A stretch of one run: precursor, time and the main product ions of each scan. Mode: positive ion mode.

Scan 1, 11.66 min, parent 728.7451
[(117.100,6); (218.923,6); (226.957,16); (714.241,8); (724.822,8); (724.998,8); (725.157,44); (725.255,16); (725.495,100); (725.832,57); (726.169,58); (726.505,37); (726.844,11); (728.748,67)]

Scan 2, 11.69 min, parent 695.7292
[(158.969,17); (175.138,9); (216.929,18); (226.957,35); (496.329,12); (525.348,11); (677.470,10); (681.209,12); (681.969,10); (692.215,13); (692.472,30); (692.731,19); (693.461,11); (695.726,100)]

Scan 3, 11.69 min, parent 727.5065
[(87.051,9); (90.985,7); (117.097,7); (226.956,18); (724.500,19); (724.747,28); (724.817,51); (724.997,26); (725.154,55); (725.246,22); (725.494,100); (725.601,7); (725.762,7); (725.831,93)]

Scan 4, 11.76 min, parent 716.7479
[(117.098,14); (175.135,26); (233.178,12); (496.326,13); (554.374,15); (695.977,15); (696.230,16); (702.733,11); (713.478,71); (713.736,100); (713.986,69); (714.242,78); (714.492,41); (714.730,16)]

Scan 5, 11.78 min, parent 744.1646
[(87.051,31); (117.097,7); (200.125,10); (226.956,8); (341.198,7); (706.734,10); (706.979,11); (728.736,13); (728.991,10); (740.500,15); (741.493,9); (742.115,7); (742.492,7); (744.161,100)]

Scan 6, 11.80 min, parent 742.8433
[(87.051,60); (117.095,37); (175.139,22); (200.126,25); (203.133,28); (612.922,21); (728.500,31); (729.502,34); (739.258,50); (739.503,66); (739.756,100); (740.006,51); (740.250,35); (740.504,21)]

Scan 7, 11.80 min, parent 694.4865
[(117.095,34); (158.969,52); (186.127,29); (216.927,65); (226.955,95); (467.314,32); (555.369,29); (612.417,33); (691.475,78); (691.720,100); (691.974,100); (692.221,84); (692.474,85); (692.725,33)]

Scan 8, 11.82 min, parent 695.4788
[(115.082,11); (175.137,14); (216.928,11); (226.955,29); (467.314,14); (468.296,11); (583.396,12); (679.466,11); (691.978,33); (692.231,25); (692.474,19); (692.731,11); (692.975,17); (695.475,100)]

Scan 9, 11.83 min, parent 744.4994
[(87.051,15); (117.097,5); (175.137,7); (203.128,5); (229.150,5); (417.250,4); (533.338,6); (706.478,4); (726.491,5); (728.498,4); (728.995,5); (729.257,5); (741.500,5); (744.498,100)]

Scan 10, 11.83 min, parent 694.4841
[(157.126,20); (158.969,39); (216.925,31); (226.956,100); (409.272,23); (489.323,20); (496.337,23); (526.356,20); (691.466,74); (691.720,55); (691.974,74); (692.234,61); (692.472,58); (692.961,22)]

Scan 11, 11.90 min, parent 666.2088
[(158.970,16); (226.957,41); (409.273,6); (438.291,17); (467.318,10); (496.333,8); (505.339,6); (525.351,10); (525.850,6); (554.875,8); (563.380,7); (641.945,8); (663.420,6); (666.212,100)]

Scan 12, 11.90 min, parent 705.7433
[(87.050,8); (158.968,19); (226.957,67); (362.931,12); (467.317,8); (496.333,9); (525.354,10); (612.424,8); (702.477,30); (702.732,100); (702.988,53); (703.238,39); (703.483,16); (703.745,13)]

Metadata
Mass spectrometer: impact
Preparation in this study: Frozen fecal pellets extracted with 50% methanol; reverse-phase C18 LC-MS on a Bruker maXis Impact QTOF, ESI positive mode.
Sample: run type: pooled QC; method: LC-MS C18 positive ESI, maXis Impact
